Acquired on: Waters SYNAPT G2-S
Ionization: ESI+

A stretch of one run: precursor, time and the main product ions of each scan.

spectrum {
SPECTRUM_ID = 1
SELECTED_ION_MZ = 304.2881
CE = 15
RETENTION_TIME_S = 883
304.289(100)  91.056(37)  212.233(20)  225.838(10)  213.243(9)
150.877(7)  112.850(4)  289.151(4)  287.204(4)  289.161(3)
}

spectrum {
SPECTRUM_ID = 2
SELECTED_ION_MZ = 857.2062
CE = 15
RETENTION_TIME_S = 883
823.535(100)  778.034(77)  784.790(76)  836.139(55)  800.257(55)
634.070(50)  670.762(48)  690.831(48)  845.734(48)  679.327(44)
}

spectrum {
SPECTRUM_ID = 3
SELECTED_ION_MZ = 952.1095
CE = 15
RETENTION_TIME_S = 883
950.354(100)  931.007(84)  751.921(81)  752.539(75)  931.584(72)
913.945(71)  934.786(71)  936.400(71)  804.864(68)  891.012(67)
}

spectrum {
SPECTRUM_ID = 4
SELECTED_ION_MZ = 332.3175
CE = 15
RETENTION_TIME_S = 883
332.317(100)  240.261(44)  91.057(19)  241.265(11)  92.061(2)
242.269(1)  124.040(1)  119.019(1)  222.981(1)  247.061(1)
}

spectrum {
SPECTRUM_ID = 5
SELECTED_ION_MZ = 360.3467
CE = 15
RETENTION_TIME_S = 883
360.347(100)  268.294(47)  91.057(15)  152.014(7)  269.299(6)
336.123(5)  270.235(4)  269.292(4)  72.090(3)  136.110(3)
}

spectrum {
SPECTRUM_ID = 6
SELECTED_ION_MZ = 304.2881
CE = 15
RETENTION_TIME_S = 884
304.288(100)  212.232(78)  91.056(35)  213.237(11)  91.060(7)
233.143(7)  145.104(5)  288.151(5)  142.078(4)  109.067(4)
}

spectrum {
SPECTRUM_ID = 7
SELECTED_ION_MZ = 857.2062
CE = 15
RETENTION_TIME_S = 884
801.321(100)  855.397(89)  706.693(84)  727.838(80)  803.382(75)
810.741(72)  764.777(67)  778.005(67)  664.173(66)  852.612(58)
}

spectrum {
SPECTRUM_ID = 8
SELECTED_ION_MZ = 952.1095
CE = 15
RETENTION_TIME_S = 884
935.857(100)  432.457(94)  948.463(93)  646.276(86)  933.066(84)
849.756(75)  810.696(70)  835.370(64)  943.200(59)  646.037(55)
}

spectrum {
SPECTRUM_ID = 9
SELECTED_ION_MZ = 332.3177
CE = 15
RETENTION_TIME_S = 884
332.317(100)  240.263(47)  91.057(21)  92.964(15)  241.265(11)
228.072(9)  94.055(7)  247.039(6)  163.807(6)  181.132(4)
}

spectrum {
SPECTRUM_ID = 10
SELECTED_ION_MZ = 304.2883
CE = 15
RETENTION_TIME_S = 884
304.290(100)  212.233(52)  91.056(52)  226.765(25)  213.240(18)
262.204(13)  134.098(12)  250.852(11)  150.131(10)  92.060(8)
}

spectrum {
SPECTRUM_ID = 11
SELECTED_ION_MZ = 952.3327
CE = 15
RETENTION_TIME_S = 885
934.141(100)  952.329(91)  934.027(70)  739.312(62)  762.743(61)
853.584(61)  890.432(57)  921.106(55)  933.434(51)  382.424(49)
}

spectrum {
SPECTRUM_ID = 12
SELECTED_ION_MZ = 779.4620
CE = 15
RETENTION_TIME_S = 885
331.890(100)  779.454(50)  723.054(49)  646.839(27)  525.801(24)
755.826(23)  597.598(21)  158.044(20)  775.354(20)  698.191(20)
}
